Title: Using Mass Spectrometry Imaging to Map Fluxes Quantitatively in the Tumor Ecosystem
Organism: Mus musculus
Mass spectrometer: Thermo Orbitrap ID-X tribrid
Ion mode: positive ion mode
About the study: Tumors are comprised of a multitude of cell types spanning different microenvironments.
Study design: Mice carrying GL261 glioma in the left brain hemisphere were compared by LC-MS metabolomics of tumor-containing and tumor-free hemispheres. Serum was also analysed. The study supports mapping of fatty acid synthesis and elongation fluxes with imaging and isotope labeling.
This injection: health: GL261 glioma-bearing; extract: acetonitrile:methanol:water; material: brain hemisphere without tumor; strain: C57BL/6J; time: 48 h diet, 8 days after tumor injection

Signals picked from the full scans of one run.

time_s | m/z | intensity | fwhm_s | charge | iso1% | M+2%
267 | 150.053 | 1.4e4 | 6 | - | - | -
267 | 132.056 | 1.2e4 | 26 | - | - | -
267 | 616.177 | 1.0e4 | 36 | 1 | 55 | -
267 | 118.123 | 8.3e3 | 13 | - | - | -
267 | 151.056 | 6.8e3 | 13 | - | - | -
267 | 133.027 | 5.8e3 | 8 | - | - | -
267 | 290.248 | 5.5e3 | 13 | - | - | -
267 | 361.146 | 5.3e3 | 8 | - | - | -
267 | 125.107 | 5.1e3 | 27 | - | - | -
267 | 102.054 | 5.0e3 | 19 | - | - | -
267 | 144.065 | 4.1e3 | 19 | - | - | -
267 | 403.233 | 3.7e3 | 15 | - | - | -
267 | 222.096 | 3.2e3 | 10 | - | - | -
267 | 74.060 | 3.1e3 | 27 | - | - | -
267 | 105.074 | 2.8e3 | 10 | - | - | -
267 | 180.102 | 2.5e3 | 44 | - | - | -
269 | 134.035 | 7.4e4 | 10 | - | - | -
269 | 104.037 | 4.1e4 | 65 | - | - | -
269 | 102.055 | 3.8e4 | 11 | - | - | -
269 | 154.072 | 2.0e4 | 11 | - | - | -
269 | 151.057 | 1.8e4 | 10 | - | - | -
269 | 87.026 | 1.4e4 | 11 | - | - | -
269 | 166.086 | 1.2e4 | 13 | - | - | -
269 | 106.049 | 1.0e4 | 8 | - | - | -
269 | 123.080 | 8.7e3 | 15 | - | - | -
269 | 228.036 | 7.7e3 | 13 | - | - | -
269 | 153.068 | 5.7e3 | 10 | - | - | -
269 | 310.176 | 5.2e3 | 36 | - | - | -
269 | 198.123 | 4.4e3 | 10 | - | - | -
269 | 105.037 | 3.7e3 | 10 | - | - | -
269 | 270.144 | 3.7e3 | 15 | - | - | -
270 | 104.052 | 5.8e4 | 13 | - | - | -
270 | 144.980 | 4.0e4 | 11 | - | - | -
270 | 112.050 | 3.4e4 | 13 | - | - | -
270 | 224.113 | 3.4e4 | 13 | - | - | -
270 | 214.091 | 2.9e4 | 72 | - | - | -
270 | 115.060 | 2.4e4 | 8 | - | - | -
270 | 203.103 | 1.9e4 | 10 | - | - | -
270 | 150.054 | 1.3e4 | 19 | - | - | -
270 | 246.095 | 7.5e3 | 8 | - | - | -
270 | 164.092 | 6.4e3 | 15 | - | - | -
270 | 168.069 | 6.0e3 | 23 | - | - | -
270 | 151.096 | 5.5e3 | 61 | - | - | -
270 | 247.129 | 5.4e3 | 21 | - | - | -
270 | 99.055 | 5.4e3 | 44 | - | - | -
270 | 131.118 | 5.4e3 | 30 | - | - | -
270 | 124.059 | 4.7e3 | 17 | - | - | -
270 | 152.070 | 4.4e3 | 31 | - | - | -
270 | 126.066 | 3.7e3 | 13 | - | - | -
270 | 365.207 | 3.7e3 | 36 | - | - | -
270 | 168.065 | 3.3e3 | 10 | - | - | -
270 | 228.123 | 2.4e3 | 29 | - | - | -
272 | 116.063 | 2.7e4 | 11 | - | - | -
272 | 204.087 | 1.8e4 | 34 | - | - | -
272 | 213.123 | 1.3e4 | 62 | - | - | -
272 | 103.075 | 1.0e4 | 23 | - | - | -
272 | 186.076 | 7.9e3 | 21 | - | - | -
272 | 176.971 | 5.9e3 | 27 | - | - | -
272 | 132.077 | 5.4e3 | 23 | - | - | -
272 | 95.024 | 4.9e3 | 11 | - | - | -
272 | 256.087 | 4.4e3 | 15 | - | - | -
272 | 188.092 | 4.2e3 | 8 | - | - | -
272 | 80.037 | 4.2e3 | 17 | - | - | -
272 | 192.138 | 2.7e3 | 31 | - | - | -
274 | 273.121 | 6.7e4 | 10 | 1 | 26 | -
274 | 144.080 | 2.3e4 | 13 | - | - | -
274 | 244.088 | 1.6e4 | 11 | - | - | -
274 | 138.049 | 1.3e4 | 6 | - | - | -
274 | 139.053 | 9.5e3 | 6 | - | - | -
274 | 100.076 | 7.9e3 | 10 | - | - | -
274 | 259.097 | 7.5e3 | 11 | - | - | -
274 | 257.091 | 6.2e3 | 11 | - | - | -
274 | 212.113 | 5.5e3 | 33 | - | - | -
274 | 258.094 | 5.3e3 | 11 | - | - | -
274 | 198.123 | 5.2e3 | 17 | - | - | -
274 | 87.044 | 5.1e3 | 8 | - | - | -
274 | 762.598 | 4.9e3 | 40 | - | - | -
274 | 261.144 | 4.7e3 | 28 | - | - | -
274 | 210.107 | 4.5e3 | 19 | - | - | -
274 | 138.066 | 3.4e3 | 15 | - | - | -
274 | 127.086 | 3.0e3 | 50 | - | - | -
276 | 159.091 | 2.0e4 | 8 | 1 | 15 | -
276 | 132.081 | 1.9e4 | 8 | - | - | -
276 | 170.060 | 1.9e4 | 10 | - | - | -
276 | 123.964 | 1.5e4 | 10 | - | - | -
276 | 244.129 | 1.1e4 | 13 | - | - | -
276 | 113.047 | 7.6e3 | 8 | - | - | -
276 | 212.088 | 7.4e3 | 25 | - | - | -
276 | 126.055 | 5.1e3 | 23 | - | - | -
276 | 214.253 | 3.3e3 | 23 | - | - | -
276 | 77.013 | 3.2e3 | 46 | - | - | -
278 | 266.075 | 6.5e4 | 13 | 1 | 10 | -
278 | 496.209 | 4.0e4 | 10 | - | - | -
278 | 493.199 | 3.8e4 | 10 | - | - | -
278 | 253.123 | 3.0e4 | 13 | - | - | -
278 | 113.053 | 2.7e4 | 15 | - | - | -
278 | 95.024 | 2.4e4 | 13 | - | - | -
278 | 491.192 | 1.9e4 | 10 | - | - | -
278 | 130.159 | 1.8e4 | 10 | - | - | -
278 | 146.058 | 1.4e4 | 15 | - | - | -
